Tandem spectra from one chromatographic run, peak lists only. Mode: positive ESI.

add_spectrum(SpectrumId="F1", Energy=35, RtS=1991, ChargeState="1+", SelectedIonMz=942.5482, masses=[440.3899, 646.4471, 780.5295, 781.5925, 792.7435, 858.5104, 859.5988, 871.7380, 888.5822, 889.5770, 906.5718, 907.5749, 924.5422, 925.5484], heights=[28, 23, 50, 43, 27, 163, 276, 35, 290, 453, 125, 172, 645, 999])

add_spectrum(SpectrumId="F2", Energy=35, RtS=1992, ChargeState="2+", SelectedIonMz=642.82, masses=[325.2293, 363.3480, 481.4090, 529.1492, 538.2422, 586.8019, 634.3149, 694.5084, 750.3984, 751.4111, 923.5356, 960.5467, 961.5163, 1075.4930], heights=[94, 128, 88, 110, 260, 999, 237, 88, 153, 289, 257, 283, 801, 260])

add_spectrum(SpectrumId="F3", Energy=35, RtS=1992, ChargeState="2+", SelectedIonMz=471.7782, masses=[244.2060, 440.3827, 462.7883, 503.4404, 681.5715, 699.4616], heights=[399, 44, 73, 50, 186, 999])

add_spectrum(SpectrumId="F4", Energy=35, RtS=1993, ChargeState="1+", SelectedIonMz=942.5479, masses=[645.5695, 780.6415, 781.5258, 858.5333, 859.5009, 870.5954, 871.6328, 888.5165, 889.5602, 906.5306, 907.4683, 908.6234, 924.6022, 925.5764], heights=[24, 37, 44, 275, 311, 23, 60, 315, 560, 130, 216, 24, 824, 999])

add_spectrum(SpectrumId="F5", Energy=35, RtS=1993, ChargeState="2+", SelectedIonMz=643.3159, masses=[363.3182, 529.5851, 538.3012, 587.0766, 588.0041, 626.2380, 634.5679, 751.4349, 752.3394, 923.5454, 960.5186, 961.5499, 962.5804, 1075.4822], heights=[155, 108, 199, 999, 156, 115, 262, 253, 128, 305, 116, 669, 327, 274])

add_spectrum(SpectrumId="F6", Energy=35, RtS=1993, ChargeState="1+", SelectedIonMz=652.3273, masses=[291.2369, 327.9530, 338.3688, 406.2740, 418.2623, 436.2578, 505.4096, 562.6010, 613.5031, 615.5916, 616.4559, 634.1899, 638.7038, 643.1666], heights=[73, 61, 41, 999, 65, 277, 38, 84, 49, 56, 155, 505, 73, 40])

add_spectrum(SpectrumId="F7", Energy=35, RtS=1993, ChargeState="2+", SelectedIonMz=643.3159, masses=[363.3035, 538.6686, 587.2065, 588.0792, 626.2341, 634.8203, 751.5097, 752.4239, 923.5143, 924.5480, 961.4948, 962.5589, 1075.4099, 1076.6367], heights=[171, 352, 999, 201, 324, 341, 251, 155, 152, 165, 506, 517, 159, 155])

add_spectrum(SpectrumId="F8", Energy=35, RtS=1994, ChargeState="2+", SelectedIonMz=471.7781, masses=[244.1469, 440.3261, 453.7125, 462.8154, 503.4489, 681.5069, 699.4598], heights=[382, 46, 26, 83, 50, 163, 999])

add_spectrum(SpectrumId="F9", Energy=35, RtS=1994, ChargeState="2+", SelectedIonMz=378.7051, masses=[226.0748, 263.1233, 305.4492, 312.6603, 321.3613, 355.9262, 361.3408, 370.0301, 370.8663, 476.3283, 494.3581, 495.4638, 513.2996, 609.4728], heights=[107, 613, 122, 116, 585, 148, 84, 901, 74, 81, 999, 211, 238, 80])

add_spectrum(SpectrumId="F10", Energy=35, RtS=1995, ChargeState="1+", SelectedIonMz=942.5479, masses=[646.5101, 647.3898, 698.4437, 782.5256, 859.5589, 860.6486, 872.5488, 888.8024, 889.6887, 890.6185, 907.5165, 908.5381, 925.5121, 926.5547], heights=[32, 23, 31, 27, 109, 233, 23, 34, 238, 444, 89, 151, 440, 999])

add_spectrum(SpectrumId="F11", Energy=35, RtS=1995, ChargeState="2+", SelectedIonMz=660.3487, masses=[244.2059, 440.4034, 537.4361, 552.3744, 561.3170, 570.3253, 578.4475, 642.3415, 646.8163, 743.9067, 860.5289, 880.4738, 1058.4998, 1076.5535], heights=[171, 96, 426, 999, 80, 127, 61, 516, 103, 60, 93, 95, 255, 277])

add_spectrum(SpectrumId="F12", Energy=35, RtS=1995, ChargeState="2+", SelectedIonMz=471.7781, masses=[244.1486, 245.0873, 440.2576, 454.2112, 463.0398, 464.1214, 503.3741, 665.5231, 681.4288, 682.4913, 683.5073, 699.4380, 700.4626, 701.5580], heights=[599, 101, 54, 54, 243, 34, 71, 33, 153, 127, 31, 999, 724, 94])

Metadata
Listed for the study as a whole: food metagenome, blank sample
MS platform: LTQ-FT (Thermo Fisher Scientific)
This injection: organism: food metagenome; food: Lactic acid bacteria beverages
Study: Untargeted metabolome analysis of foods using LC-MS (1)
